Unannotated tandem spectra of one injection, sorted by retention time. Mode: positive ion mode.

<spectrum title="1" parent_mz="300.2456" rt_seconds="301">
<peak_mz>159.0688 160.0726 168.0840 172.0767 173.0829 184.0770 185.0849 186.0917 198.0892 298.2203</peak_mz>
<RelativeIntensity>680 71 47 449 79 380 287 129 66 999</RelativeIntensity>
</spectrum>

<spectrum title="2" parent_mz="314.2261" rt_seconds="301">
<peak_mz>146.0618 147.0677 158.0584 159.0684 160.0760 162.0569 172.0764 173.0829 174.0554 175.0645 176.0682 184.0775 185.0832 188.0737 189.0775 198.0913 199.0911 202.0889 212.1081 226.1211 242.1567 312.2331</peak_mz>
<RelativeIntensity>323 103 130 450 71 89 263 71 241 932 167 161 74 679 232 197 96 101 82 72 60 999</RelativeIntensity>
</spectrum>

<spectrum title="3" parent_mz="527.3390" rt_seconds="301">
<peak_mz>85.0290 133.0799 169.0492 183.1155 191.0323 211.1317 212.1284 234.9801 270.1798 282.2124 287.1218 300.2405 357.1897 358.1907 379.2348 381.2630 382.2600 383.2709 386.3804 409.1967 439.1215 525.8356</peak_mz>
<RelativeIntensity>72 84 133 72 69 649 95 72 61 72 66 87 999 156 58 900 89 78 66 66 78 133</RelativeIntensity>
</spectrum>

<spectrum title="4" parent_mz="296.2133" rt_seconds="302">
<peak_mz>159.0690 160.0729 168.0822 172.0759 183.0710 184.0778 185.0836 186.0900 187.0944 198.0915</peak_mz>
<RelativeIntensity>620 67 44 128 42 999 700 200 51 156</RelativeIntensity>
</spectrum>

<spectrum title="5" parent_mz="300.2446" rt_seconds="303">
<peak_mz>159.0697 160.0732 168.0820 172.0776 173.0802 184.0779 185.0831 186.0900 198.0931 298.2189</peak_mz>
<RelativeIntensity>486 66 51 317 79 334 200 112 71 999</RelativeIntensity>
</spectrum>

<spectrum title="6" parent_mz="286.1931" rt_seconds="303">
<peak_mz>146.0640 162.0552 174.0537 175.0648 186.0570 187.0617 188.0719 189.0817 200.0732 201.0781 202.0875</peak_mz>
<RelativeIntensity>91 42 125 529 999 85 173 54 144 49 113</RelativeIntensity>
</spectrum>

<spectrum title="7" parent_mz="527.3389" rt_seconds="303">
<peak_mz>111.1349 153.1281 169.0435 187.0632 203.0165 211.1291 212.1440 229.1448 242.1568 268.1826 301.1290 304.7010 305.1351 313.1139 357.1880 358.2047 381.2641 382.2670 385.1913 388.7396 401.2549 509.3202</peak_mz>
<RelativeIntensity>60 52 60 79 58 558 60 54 45 51 64 52 71 62 999 64 778 123 56 80 54 49</RelativeIntensity>
</spectrum>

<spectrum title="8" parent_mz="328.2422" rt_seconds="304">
<peak_mz>84.0796 105.0653 116.0528 139.0497 145.0507 146.0641 158.0633 159.0728 160.0669 161.0728 162.0811 172.0803 173.0872 175.0631 176.0762 184.0780 198.0882 199.0942 200.1118 212.1068 325.2406 326.2482</peak_mz>
<RelativeIntensity>84 75 78 75 81 96 200 188 93 90 101 779 81 162 78 127 258 78 101 78 98 999</RelativeIntensity>
</spectrum>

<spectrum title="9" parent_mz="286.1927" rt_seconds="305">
<peak_mz>146.0605 147.0666 175.0648 176.0707 184.0728 186.0564 187.0564 188.0723 189.0812 200.0706 201.0733 202.0877 214.0769</peak_mz>
<RelativeIntensity>174 81 595 72 80 999 74 144 45 66 67 74 58</RelativeIntensity>
</spectrum>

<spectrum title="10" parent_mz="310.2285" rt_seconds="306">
<peak_mz>98.9823 112.9835 144.0468 145.0506 146.0657 154.0602 159.0702 171.0799 172.0764 173.0865 174.0561 175.0721 184.0796 185.0830 186.0864 196.0660 197.0883 198.0882 199.0762 210.0915 212.1036 256.1703</peak_mz>
<RelativeIntensity>113 97 117 136 136 128 999 167 731 124 117 206 540 225 198 136 198 155 113 253 183 105</RelativeIntensity>
</spectrum>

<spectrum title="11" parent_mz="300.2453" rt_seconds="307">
<peak_mz>159.0697 160.0741 172.0772 173.0831 184.0778 185.0837 186.0902 298.2196</peak_mz>
<RelativeIntensity>494 77 259 47 379 260 117 999</RelativeIntensity>
</spectrum>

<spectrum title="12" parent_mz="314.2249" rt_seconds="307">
<peak_mz>130.0588 146.0618 147.0688 158.0597 159.0689 160.0762 162.0571 172.0757 174.0532 175.0642 184.0759 185.0859 186.0657 188.0716 198.0948 199.0976 210.0972 226.1212 244.1312 245.1135 298.2201 312.2148</peak_mz>
<RelativeIntensity>131 312 116 227 999 88 352 154 237 933 294 158 290 681 362 85 110 121 80 88 133 134</RelativeIntensity>
</spectrum>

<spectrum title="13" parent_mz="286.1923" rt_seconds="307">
<peak_mz>146.0604 147.0662 174.0555 175.0625 176.0694 184.0750 186.0574 187.0597 188.0732 200.0688 201.0788 202.0884 214.0838</peak_mz>
<RelativeIntensity>94 78 73 418 78 73 999 96 141 46 71 80 41</RelativeIntensity>
</spectrum>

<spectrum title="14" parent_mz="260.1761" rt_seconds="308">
<peak_mz>118.0663 130.0678 143.0692 146.0538 147.0707 159.0684 174.0583 175.0676 176.0648 186.0536 187.0683 188.0721 190.0879 200.0666 204.0712 214.0886 258.1484</peak_mz>
<RelativeIntensity>127 178 112 122 408 311 138 999 255 296 97 97 117 107 214 102 158</RelativeIntensity>
</spectrum>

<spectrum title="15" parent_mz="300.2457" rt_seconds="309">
<peak_mz>159.0699 160.0726 168.0829 172.0770 173.0837 184.0793 185.0850 186.0927 298.2196</peak_mz>
<RelativeIntensity>924 71 74 462 90 412 278 177 999</RelativeIntensity>
</spectrum>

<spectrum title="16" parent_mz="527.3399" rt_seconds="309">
<peak_mz>169.0437 170.0598 185.0082 194.1254 211.1322 229.1451 239.0428 245.0236 287.1166 298.2164 313.1111 357.1922 358.1977 363.2466 381.2646 382.2610 383.2726 426.2487 525.3980</peak_mz>
<RelativeIntensity>85 40 55 43 936 46 42 45 50 49 48 846 252 42 999 263 58 46 50</RelativeIntensity>
</spectrum>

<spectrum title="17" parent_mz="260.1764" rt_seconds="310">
<peak_mz>129.0596 133.0507 134.0525 145.0585 146.0617 175.0648 186.0476 189.0790 258.1508</peak_mz>
<RelativeIntensity>102 162 166 143 176 999 337 97 157</RelativeIntensity>
</spectrum>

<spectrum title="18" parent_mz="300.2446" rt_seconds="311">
<peak_mz>130.0611 145.0359 154.0687 158.0578 159.0679 160.0716 161.0800 162.0736 168.0842 172.0776 173.0705 175.0634 184.0782 185.0885 186.0824 200.1035 215.1259 242.1081 298.2193 298.3603</peak_mz>
<RelativeIntensity>57 52 50 89 999 98 61 48 50 304 67 76 274 163 61 69 52 44 869 76</RelativeIntensity>
</spectrum>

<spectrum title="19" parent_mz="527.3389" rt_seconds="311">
<peak_mz>120.0838 133.1026 135.1176 159.0771 169.0723 187.0593 201.0061 211.1343 212.1356 245.0327 269.1134 317.1204 327.1182 357.1897 358.1911 380.7771 381.2681 382.2636 409.1727 525.3118</peak_mz>
<RelativeIntensity>42 50 56 42 49 104 73 734 89 50 49 47 45 999 111 45 817 253 83 42</RelativeIntensity>
</spectrum>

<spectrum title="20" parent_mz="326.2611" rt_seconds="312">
<peak_mz>159.0692 160.0751 162.0787 172.0773 173.0826 175.0634 183.0733 184.0778 185.0821 186.0923 190.0360 198.0929 199.0969 200.1098 210.0904 211.1063 224.1083 238.1279 242.1676 256.1693 324.2352</peak_mz>
<RelativeIntensity>449 200 43 747 149 53 49 231 146 111 60 341 124 84 47 40 53 48 41 46 999</RelativeIntensity>
</spectrum>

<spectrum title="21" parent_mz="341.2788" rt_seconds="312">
<peak_mz>159.0690 162.0574 167.0776 172.0757 173.0838 183.0651 184.0840 186.0583 189.0795 198.0940 200.1098 202.0920 214.0853 226.1165 238.1279 240.2398 242.1577 252.1331 256.1612 268.1705 282.2243 324.2344</peak_mz>
<RelativeIntensity>999 329 167 575 190 502 212 207 167 514 262 173 190 151 262 156 151 162 162 179 240 430</RelativeIntensity>
</spectrum>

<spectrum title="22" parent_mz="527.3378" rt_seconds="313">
<peak_mz>144.0014 154.1320 169.0471 171.0805 187.0603 211.1321 212.1369 223.0408 238.1179 270.1843 272.1709 291.2360 329.1733 347.0448 353.2347 357.1913 358.1948 366.2664 381.2612 382.2705 411.2251 493.3245</peak_mz>
<RelativeIntensity>59 47 122 50 86 999 64 56 56 98 63 63 50 50 56 596 132 50 921 279 52 48</RelativeIntensity>
</spectrum>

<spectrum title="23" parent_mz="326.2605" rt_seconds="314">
<peak_mz>159.0684 160.0757 172.0775 173.0830 174.0546 183.0667 184.0773 185.0816 186.0874 198.0928 199.0997 200.1164 210.0900 212.1145 224.1058 225.1112 226.1298 324.2346</peak_mz>
<RelativeIntensity>299 102 649 149 60 76 231 167 124 246 49 53 99 40 82 60 45 999</RelativeIntensity>
</spectrum>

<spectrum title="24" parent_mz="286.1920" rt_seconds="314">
<peak_mz>146.0635 147.0652 158.0658 159.0696 160.0352 169.0855 172.0656 174.0545 175.0647 176.0672 185.0780 186.0559 187.0609 188.0716 189.0794 198.0889 200.0740 201.0809 202.0885 211.1155 214.0847 243.8467</peak_mz>
<RelativeIntensity>195 142 75 86 60 63 63 133 887 185 115 999 349 205 140 104 169 111 70 56 58 58</RelativeIntensity>
</spectrum>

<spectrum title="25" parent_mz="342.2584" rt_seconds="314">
<peak_mz>159.0697 160.0738 172.0779 176.0735 183.0717 184.0821 186.0615 188.0729 196.0725 198.0889 200.1067 202.0828 214.0920 216.0992 226.1197 244.1297 258.1552 280.1689 288.0035 301.2295 324.2374 340.2314</peak_mz>
<RelativeIntensity>999 243 512 287 187 437 543 243 474 325 225 219 175 206 231 181 194 194 281 169 293 574</RelativeIntensity>
</spectrum>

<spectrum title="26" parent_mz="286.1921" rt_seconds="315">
<peak_mz>130.0899 132.0894 146.0628 147.0674 148.0755 159.0734 172.0736 174.0583 175.0661 176.0713 183.0972 186.0570 187.0580 188.0753 198.0958 201.0786 202.0912 213.0736 229.1354 245.1717</peak_mz>
<RelativeIntensity>43 47 88 147 94 94 92 131 633 54 47 999 55 292 85 57 57 50 58 47</RelativeIntensity>
</spectrum>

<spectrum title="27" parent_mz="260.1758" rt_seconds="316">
<peak_mz>119.0728 145.9966 146.0659 147.0710 161.0524 162.0650 174.0609 174.1197 175.0658 176.0680 186.0517 188.0746 189.0702 202.0850</peak_mz>
<RelativeIntensity>223 140 127 357 134 197 127 121 999 388 236 312 236 185</RelativeIntensity>
</spectrum>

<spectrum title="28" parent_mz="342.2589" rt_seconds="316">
<peak_mz>111.0812 116.0392 158.0654 159.0713 160.0766 170.0978 172.0736 173.0784 174.0572 179.0320 180.0825 184.0817 186.0792 203.0803 228.1331 238.1272 244.1337 256.1401 298.2274 299.2189 324.2361 340.2222</peak_mz>
<RelativeIntensity>318 273 363 500 533 397 761 307 522 284 386 431 500 295 329 761 375 284 386 443 999 636</RelativeIntensity>
</spectrum>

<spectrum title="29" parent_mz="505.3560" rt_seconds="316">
<peak_mz>97.0645 107.0887 135.1195 153.1292 154.1331 171.1390 172.1414</peak_mz>
<RelativeIntensity>41 55 213 999 68 455 63</RelativeIntensity>
</spectrum>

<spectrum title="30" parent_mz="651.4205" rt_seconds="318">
<peak_mz>71.0644 85.0289 97.0638 135.1184 141.0560 147.0609 153.0601 153.1298 154.1312 166.0896 171.1382 172.1903 189.1460 201.0684 239.1014 255.1102 257.0992 293.1303 315.1695 326.2525 360.2756 649.4401</peak_mz>
<RelativeIntensity>108 81 60 123 84 132 93 915 250 87 999 114 165 81 90 69 81 63 90 72 78 66</RelativeIntensity>
</spectrum>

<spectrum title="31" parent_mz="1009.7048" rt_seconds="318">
<peak_mz>135.1184 153.1289 154.1339 171.1394 172.1412 189.1489 275.1102 293.1264 341.2701 359.2782</peak_mz>
<RelativeIntensity>59 518 84 999 113 332 43 106 130 136</RelativeIntensity>
</spectrum>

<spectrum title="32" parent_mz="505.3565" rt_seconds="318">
<peak_mz>93.0692 107.0876 111.1188 135.1184 153.1288 154.1329 171.1392 172.1425</peak_mz>
<RelativeIntensity>50 72 51 374 999 86 592 60</RelativeIntensity>
</spectrum>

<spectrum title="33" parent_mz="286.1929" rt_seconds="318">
<peak_mz>131.0655 134.0595 146.0589 147.0707 151.0293 174.0504 175.0640 182.0633 186.0573 187.0626 188.0707 189.0791 198.0879 200.0837 201.0684 202.0826 215.0968 230.1104 240.1472 258.1530 270.9029</peak_mz>
<RelativeIntensity>62 54 216 158 49 76 626 53 999 89 171 196 73 44 152 145 51 62 42 51 49</RelativeIntensity>
</spectrum>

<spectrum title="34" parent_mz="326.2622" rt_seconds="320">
<peak_mz>159.0681 160.0748 172.0763 173.0809 174.0853 183.0733 184.0768 185.0834 186.0901 198.0929 199.1000 200.1087 212.1102 213.1098 255.1606 324.2318</peak_mz>
<RelativeIntensity>372 58 999 192 48 56 94 92 96 207 66 64 48 45 44 799</RelativeIntensity>
</spectrum>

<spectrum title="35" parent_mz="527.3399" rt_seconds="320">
<peak_mz>153.1276 187.0590 211.1288 212.1304 286.1765 309.1217 329.1595 357.1925 358.1975 359.1869 381.2573 382.2592 383.1661 385.2150 411.2093 413.2057 419.1966 425.7733 492.0620 509.3084 510.2970 524.3443</peak_mz>
<RelativeIntensity>102 79 538 74 119 91 88 523 139 68 999 190 68 91 68 93 82 91 102 91 74 85</RelativeIntensity>
</spectrum>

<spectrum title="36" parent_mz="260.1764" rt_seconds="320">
<peak_mz>117.0294 146.0637 147.0715 174.0601 175.0648 176.0656 186.0531 188.0716 202.0905 202.1721</peak_mz>
<RelativeIntensity>81 90 319 57 999 244 214 148 57 99</RelativeIntensity>
</spectrum>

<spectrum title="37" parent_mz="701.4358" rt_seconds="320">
<peak_mz>153.1248 165.0886 170.0471 182.1661 211.1307 245.0409 315.1081 316.1164 333.1141 334.1041 357.1965 358.1787 373.1580 385.2390 409.2870 410.2896 439.2938 503.2439 504.2780 531.2704 555.3472 664.4847</peak_mz>
<RelativeIntensity>97 87 87 126 234 87 581 90 267 133 101 119 83 97 999 260 83 112 130 152 519 101</RelativeIntensity>
</spectrum>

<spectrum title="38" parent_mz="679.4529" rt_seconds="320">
<peak_mz>107.0856 129.0575 135.1202 136.1187 153.0598 153.1300 163.1478 164.1519 171.0654 171.1375 172.1431 181.1580 182.1623 193.0926 199.1691 200.1719 201.0723 213.0771 239.0900 257.1026 275.1199 293.1264</peak_mz>
<RelativeIntensity>88 83 138 83 95 996 489 112 104 999 75 931 110 82 749 214 76 107 226 80 93 217</RelativeIntensity>
</spectrum>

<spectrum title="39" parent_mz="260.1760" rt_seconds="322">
<peak_mz>146.0631 147.0634 149.0694 162.0482 175.0617 176.0625 177.0667 184.0637 186.0544 188.0770 202.0725 220.1266 224.1259 258.1464</peak_mz>
<RelativeIntensity>85 132 83 47 999 128 83 45 114 182 65 58 92 132</RelativeIntensity>
</spectrum>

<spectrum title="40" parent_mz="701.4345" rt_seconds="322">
<peak_mz>83.0481 169.0441 172.1482 197.1289 203.0886 211.1266 227.0553 231.0779 239.0912 239.1650 297.1595 315.1065 316.1156 317.1133 341.8849 357.1847 408.2809 409.2955 410.2957 503.2485 555.3487 556.3676</peak_mz>
<RelativeIntensity>77 179 80 77 83 219 65 77 80 68 71 999 74 65 102 97 68 680 205 162 333 71</RelativeIntensity>
</spectrum>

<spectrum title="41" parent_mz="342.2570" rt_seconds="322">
<peak_mz>119.0863 130.0675 158.0618 159.0686 160.0682 162.0509 172.0778 173.0861 174.0806 175.0623 176.0757 184.0765 186.0888 188.0743 200.0841 207.1048 209.0816 214.0881 230.1197 244.1439 282.2867 340.2361</peak_mz>
<RelativeIntensity>245 237 613 464 482 272 718 999 245 377 263 280 552 280 280 280 245 272 280 254 237 420</RelativeIntensity>
</spectrum>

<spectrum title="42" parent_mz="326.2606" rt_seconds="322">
<peak_mz>98.0647 146.0306 159.0666 160.0693 162.0401 163.1209 172.0820 173.0861 175.0876 177.9753 180.0476 183.0662 184.0790 185.0810 186.0559 190.0348 191.9992 198.0968 200.0971 212.1155 229.1152 324.2369</peak_mz>
<RelativeIntensity>252 227 390 260 317 284 975 211 187 236 293 479 471 268 236 211 227 561 203 219 211 999</RelativeIntensity>
</spectrum>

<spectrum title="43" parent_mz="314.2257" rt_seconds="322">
<peak_mz>105.0324 146.0601 147.0684 159.0681 160.0772 161.0385 168.0831 172.0769 174.1299 175.0665 176.0728 184.0785 185.0893 186.0608 188.0799 196.0833 199.0640 208.0691 210.1247 226.0906 227.1321 312.2219</peak_mz>
<RelativeIntensity>155 222 396 333 169 164 159 121 169 999 275 212 155 449 183 140 275 145 150 145 126 299</RelativeIntensity>
</spectrum>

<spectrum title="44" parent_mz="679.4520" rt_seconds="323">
<peak_mz>85.0293 107.0869 111.0468 125.0993 129.0556 135.1137 147.0668 153.0557 153.1277 163.1483 171.1406 172.1440 181.1601 185.0855 199.1703 200.1715 201.0816 239.0921 257.1023 275.1078 293.1186 351.2493</peak_mz>
<RelativeIntensity>66 64 74 66 109 199 156 72 999 779 886 58 675 65 582 119 77 213 63 128 80 85</RelativeIntensity>
</spectrum>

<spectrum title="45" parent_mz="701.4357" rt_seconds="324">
<peak_mz>129.0520 135.1168 169.0460 211.1283 239.1604 292.1380 313.1133 315.1078 315.2033 316.1130 333.1212 357.1865 401.2030 409.2890 410.3012 427.2219 476.5218 503.2444 519.1969 531.2759 555.3525 556.3658</peak_mz>
<RelativeIntensity>41 45 94 99 56 41 48 480 46 50 88 55 46 999 399 45 41 170 71 175 250 159</RelativeIntensity>
</spectrum>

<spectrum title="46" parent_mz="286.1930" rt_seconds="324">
<peak_mz>105.0455 118.9890 133.0503 146.0601 147.0659 158.0569 160.0746 174.0015 174.0603 175.0642 183.0708 186.0563 187.0592 188.0723 189.0779 201.0863 202.0815 204.1438 214.1163 215.1060 244.1740 258.1529</peak_mz>
<RelativeIntensity>63 56 56 194 136 63 65 69 61 999 56 923 192 136 184 88 90 56 119 54 73 48</RelativeIntensity>
</spectrum>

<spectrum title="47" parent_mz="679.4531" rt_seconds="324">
<peak_mz>85.0298 87.0448 129.0636 135.1175 136.1233 153.0525 153.1277 154.1300 157.0489 163.1486 171.1397 172.1453 181.1596 182.1633 189.1499 199.1704 200.1744 217.1836 239.0950 257.1052 275.1190 293.1231</peak_mz>
<RelativeIntensity>121 49 55 200 50 54 999 90 49 429 746 58 865 56 121 663 69 53 120 57 71 81</RelativeIntensity>
</spectrum>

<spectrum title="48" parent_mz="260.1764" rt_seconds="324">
<peak_mz>132.0450 146.0500 147.0745 148.0674 159.0762 169.1924 174.0655 174.9913 175.0632 176.0673 186.0569 188.0752 200.1114 231.1653</peak_mz>
<RelativeIntensity>83 119 191 80 77 77 57 41 999 70 95 201 90 67</RelativeIntensity>
</spectrum>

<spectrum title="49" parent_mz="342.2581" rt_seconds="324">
<peak_mz>158.0600 159.0671 160.0699 172.0787 185.0857 186.0891 188.1680 189.0784 200.1024 202.0908 213.1195 214.1163 216.1023 228.1324 240.2261 252.1461 253.1389 254.1540 274.7349 296.3034 325.2261 340.2250</peak_mz>
<RelativeIntensity>333 999 321 467 140 158 134 339 187 321 146 140 164 199 140 146 187 140 234 146 216 765</RelativeIntensity>
</spectrum>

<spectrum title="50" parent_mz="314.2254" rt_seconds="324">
<peak_mz>140.1490 146.0623 147.0628 155.0742 159.0602 161.0438 174.0539 175.0616 176.0726 186.0582 187.0593 188.0699 189.0822 199.0695 200.0663 212.0600 213.0706 226.0961 244.1342 255.2526 298.2155 312.2258</peak_mz>
<RelativeIntensity>83 142 87 87 77 96 189 999 204 448 124 427 93 105 148 77 71 108 83 62 59 114</RelativeIntensity>
</spectrum>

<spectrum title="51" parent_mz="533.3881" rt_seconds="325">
<peak_mz>73.0313 97.0638 125.1019 133.1018 135.1213 136.1189 137.1542 138.1341 147.0608 153.1270 154.1312 155.1457 161.1306 163.1488 181.1600 199.1635 219.1822 225.0718 241.0765 313.2035 364.1816 531.3857</peak_mz>
<RelativeIntensity>84 96 96 75 215 81 84 87 84 999 78 81 131 645 537 197 84 110 110 139 84 96</RelativeIntensity>
</spectrum>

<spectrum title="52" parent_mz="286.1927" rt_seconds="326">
<peak_mz>130.0388 133.0822 146.0603 147.0672 158.0614 175.0623 176.0659 186.0565 188.0695 189.0729 200.0707 201.0729 202.0881 203.0709 236.1246 244.1346</peak_mz>
<RelativeIntensity>49 48 107 171 46 737 80 999 219 86 73 53 65 51 85 45</RelativeIntensity>
</spectrum>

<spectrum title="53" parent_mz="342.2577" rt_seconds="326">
<peak_mz>95.0836 130.0679 159.0656 162.0567 163.0644 172.0745 173.0804 174.0606 175.0670 176.0710 186.0530 188.0754 189.0875 198.0988 199.1031 200.1117 202.0912 228.0750 244.1346 253.1089 256.1805 324.2143</peak_mz>
<RelativeIntensity>346 267 811 732 227 999 366 247 504 316 287 584 425 227 475 465 356 237 346 257 227 257</RelativeIntensity>
</spectrum>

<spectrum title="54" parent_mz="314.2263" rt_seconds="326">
<peak_mz>93.0376 146.0580 147.0639 159.0730 160.0602 161.0441 173.0813 174.0647 175.0635 176.0636 186.0559 187.0509 188.0706 189.0787 190.0880 199.0941 203.0852 227.0891 272.2056 296.2051 296.3258 312.2275</peak_mz>
<RelativeIntensity>127 235 449 311 189 133 163 153 999 158 367 229 908 408 133 148 199 199 245 138 158 770</RelativeIntensity>
</spectrum>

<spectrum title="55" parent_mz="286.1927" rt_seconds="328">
<peak_mz>103.0758 119.0728 130.0607 146.0620 147.0633 162.0544 174.0585 175.0662 176.0760 186.0561 187.0551 188.0693 189.0742 199.0583 200.0758 201.0778 202.0878 203.0892 214.0924 215.0896 237.1151 244.1646</peak_mz>
<RelativeIntensity>66 50 97 88 130 71 180 999 137 999 90 331 76 90 64 152 111 125 71 76 45 57</RelativeIntensity>
</spectrum>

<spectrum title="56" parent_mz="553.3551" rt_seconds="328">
<peak_mz>172.0735 183.1661 187.0641 210.1158 211.1310 237.1347 239.1585 252.1568 257.0588 275.2428 357.1934 358.1849 369.2968 378.1560 393.1380 407.2771 408.3106 409.3017 410.2938 449.2910 471.3749 550.4829</peak_mz>
<RelativeIntensity>142 172 213 183 999 137 167 101 183 132 948 142 112 198 117 705 172 122 152 117 122 198</RelativeIntensity>
</spectrum>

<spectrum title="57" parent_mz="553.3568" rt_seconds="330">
<peak_mz>83.0484 119.0867 169.0435 180.1165 187.0629 211.1302 212.1291 213.1385 219.1355 237.1445 258.1739 279.1586 357.1916 358.1984 359.1882 384.2038 385.2135 407.2788 408.2881 409.2891 430.8269 493.0823</peak_mz>
<RelativeIntensity>139 135 110 148 270 856 139 105 101 143 118 131 999 105 118 139 169 991 363 342 131 114</RelativeIntensity>
</spectrum>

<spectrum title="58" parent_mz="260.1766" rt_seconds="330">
<peak_mz>97.0452 146.0642 147.0642 148.0677 158.0653 174.0523 175.0613 176.0678 186.1020 188.0745 200.1118 204.1806 216.0985 240.1278 258.1432</peak_mz>
<RelativeIntensity>123 404 233 202 129 386 999 190 165 441 215 129 202 184 153</RelativeIntensity>
</spectrum>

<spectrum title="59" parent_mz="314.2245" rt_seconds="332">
<peak_mz>132.0455 137.0057 145.0662 146.0640 147.0664 148.0678 158.0574 174.0609 175.0612 186.0570 188.0747 189.0772 197.0940 199.0765 202.0799 211.0780 216.1362 228.1043 240.1380 254.1447 258.1505 296.3423</peak_mz>
<RelativeIntensity>116 132 149 204 144 199 116 144 999 552 248 464 144 188 182 138 144 132 132 188 160 232</RelativeIntensity>
</spectrum>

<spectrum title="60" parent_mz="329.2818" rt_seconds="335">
<peak_mz>93.0685 119.0798 121.1124 159.0688 160.0752 171.0719 172.0760 173.0785 175.0630 180.9475 184.0730 185.0863 186.0762 186.2414 238.0880 260.1751 264.1173 271.1870 326.2469 327.2515</peak_mz>
<RelativeIntensity>251 192 303 237 451 274 555 703 163 185 222 363 259 141 163 192 178 207 999 666</RelativeIntensity>
</spectrum>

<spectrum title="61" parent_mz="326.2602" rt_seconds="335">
<peak_mz>146.0274 147.0150 159.0699 160.0752 168.0838 172.0566 173.0785 174.0441 178.0356 182.0466 184.0755 185.0819 186.0995 187.0338 187.0948 190.0356 191.0474 203.0985 226.1160 271.1346 284.2081 289.1291</peak_mz>
<RelativeIntensity>353 184 938 315 253 192 184 192 169 231 999 676 215 154 261 154 215 292 169 284 169 223</RelativeIntensity>
</spectrum>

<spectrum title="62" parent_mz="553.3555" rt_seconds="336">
<peak_mz>111.0812 153.1283 160.0671 164.1489 169.0520 181.1532 211.1316 212.1420 219.1400 239.1512 263.0410 271.2079 299.1307 347.1390 357.1902 358.1905 383.2026 391.1566 407.2787 408.2751 409.2953 425.2171</peak_mz>
<RelativeIntensity>103 71 87 100 164 98 708 98 71 74 77 93 87 85 999 211 114 85 703 124 309 82</RelativeIntensity>
</spectrum>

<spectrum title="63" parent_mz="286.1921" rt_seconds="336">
<peak_mz>144.0470 146.0594 147.0690 158.0815 159.0687 160.0671 172.0903 173.0868 174.0585 175.0641 176.0691 178.0696 184.0731 186.0558 187.0511 188.0709 189.0841 209.1101 226.1351 245.1518 255.1821 284.3337</peak_mz>
<RelativeIntensity>103 197 200 72 131 115 69 78 228 961 78 91 87 999 81 587 125 66 84 62 69 119</RelativeIntensity>
</spectrum>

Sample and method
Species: Pseudomonas aeruginosa
Instrument: microTOF LC
Extract: ethyl acetate/methanol
Strain: PA14
Genotype: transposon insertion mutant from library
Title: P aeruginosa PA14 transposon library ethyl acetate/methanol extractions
